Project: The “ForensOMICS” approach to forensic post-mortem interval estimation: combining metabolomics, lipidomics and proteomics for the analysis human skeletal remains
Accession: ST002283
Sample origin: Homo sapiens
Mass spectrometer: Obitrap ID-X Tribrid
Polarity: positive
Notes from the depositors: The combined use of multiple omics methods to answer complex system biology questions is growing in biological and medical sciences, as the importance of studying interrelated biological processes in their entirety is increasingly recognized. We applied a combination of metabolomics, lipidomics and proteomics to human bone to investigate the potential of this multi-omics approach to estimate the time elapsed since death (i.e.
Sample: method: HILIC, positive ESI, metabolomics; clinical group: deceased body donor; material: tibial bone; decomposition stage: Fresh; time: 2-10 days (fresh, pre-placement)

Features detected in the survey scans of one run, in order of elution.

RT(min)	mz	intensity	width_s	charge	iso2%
3.69	219.9882	1.0e5	7	-	-
3.69	409.1684	7.1e4	5	-	-
3.69	664.9362	5.9e4	5	-	-
3.69	268.1279	5.7e4	8	-	-
3.69	191.9933	5.6e4	6	-	-
3.69	708.9624	5.5e4	4	-	-
3.70	305.1560	2.8e5	6	-	-
3.70	393.2090	2.6e5	7	1	-
3.70	437.2347	2.5e5	5	-	-
3.70	261.1299	2.3e5	6	-	-
3.70	326.3771	2.2e5	15	-	-
3.70	481.2607	2.1e5	6	-	-
3.70	217.1040	1.9e5	6	-	-
3.70	167.0785	1.8e5	6	-	-
3.70	304.2988	1.6e5	51	-	-
3.70	525.2864	1.6e5	5	-	-
3.70	173.4589	1.4e5	4	-	-
3.70	453.2087	1.3e5	7	-	-
3.70	188.1274	1.3e5	6	-	-
3.70	484.2751	1.1e5	3	-	-
3.70	293.2425	1.1e5	3	-	-
3.70	173.4629	1.1e5	5	-	-
3.70	365.1568	1.1e5	2	-	-
3.70	215.1747	1.0e5	3	-	-
3.70	266.1103	9.7e4	5	-	-
3.70	307.1366	9.6e4	5	-	-
3.70	225.1226	9.4e4	5	-	-
3.70	569.3126	9.3e4	7	-	-
3.70	443.3346	8.8e4	6	-	-
3.70	796.5125	8.0e4	4	-	-
3.70	497.2347	7.6e4	7	-	-
3.70	598.3951	6.8e4	3	2	-
3.70	240.1334	6.8e4	9	-	-
3.70	237.9987	6.7e4	7	-	-
3.70	541.2601	6.3e4	6	-	-
3.70	122.0708	6.3e4	5	-	-
3.70	359.1916	5.5e4	4	-	-
3.70	350.1861	5.3e4	6	-	-
3.70	172.1075	5.1e4	4	-	-
3.70	276.1332	5.0e4	3	-	-
3.70	197.1278	4.8e4	5	-	-
3.71	252.0946	1.9e5	5	-	-
3.71	217.1539	1.6e5	5	-	-
3.71	480.3436	1.4e5	5	1	-
3.71	206.1744	1.3e5	3	-	-
3.71	166.1221	7.2e4	5	-	-
3.71	285.1548	6.0e4	4	-	-
3.72	114.1021	1.8e5	5	-	-
3.72	244.1284	1.7e5	5	-	-
3.72	205.9614	7.7e4	12	-	-
3.72	174.1161	6.5e4	3	-	-
3.72	139.0861	5.9e4	5	-	-
3.72	226.1179	5.0e4	5	-	-
3.73	269.1122	7.2e4	6	-	-
3.73	115.0749	6.9e4	6	-	-
3.74	308.1207	1.3e5	6	-	-
3.74	286.1388	9.5e4	7	-	-
3.74	175.1199	6.4e4	5	-	-
3.74	128.0702	5.0e4	5	-	-
3.75	522.3540	1.1e5	6	-	-
3.76	135.0912	1.0e5	5	-	-
3.79	505.3884	3.3e5	144	-	-
3.79	616.4564	2.8e5	22	-	-
3.79	513.3854	2.8e5	92	-	-
3.79	948.7164	2.1e5	10	-	-
3.79	548.3916	1.8e5	15	-	-
3.79	727.0233	1.2e5	12	-	-
3.79	155.0810	1.1e5	4	-	-
3.79	749.0358	1.0e5	11	-	-
3.79	593.0864	8.6e4	6	-	-
3.79	656.5289	8.3e4	13	-	-
3.79	242.1127	6.7e4	28	-	-
3.79	688.4324	6.2e4	3	-	-
3.79	729.5896	5.8e4	10	-	-
3.79	569.2914	5.1e4	6	-	-
3.79	345.2305	5.0e4	13	-	-
3.79	710.4463	4.8e4	6	-	-
3.79	888.1086	4.8e4	17	-	-
3.79	169.1330	4.8e4	7	-	-
3.81	594.9449	6.3e4	29	-	-
3.83	186.1231	1.0e5	5	-	-
3.84	215.1747	1.6e5	6	-	-
3.84	778.5448	9.6e4	21	-	-
3.84	622.1030	9.6e4	8	-	-
3.84	123.0912	9.0e4	6	-	-
3.84	612.7589	6.4e4	6	-	-
3.84	705.5110	5.4e4	9	-	-
3.84	757.0337	4.8e4	12	-	-
3.87	506.2593	1.1e5	5	-	-
3.87	142.0970	7.2e4	6	-	-
3.87	760.4604	4.6e4	25	-	-
3.88	113.1068	2.2e5	6	-	-
3.88	145.1330	1.2e5	4	-	-
3.88	583.0734	1.0e5	6	-	-
3.88	464.6324	5.8e4	7	-	-
3.88	297.2413	5.8e4	7	-	-
3.88	578.7456	5.1e4	6	-	-
3.88	110.0596	5.0e4	5	-	-
3.89	270.1439	7.4e4	6	-	-
3.89	394.3517	6.7e4	13	-	-
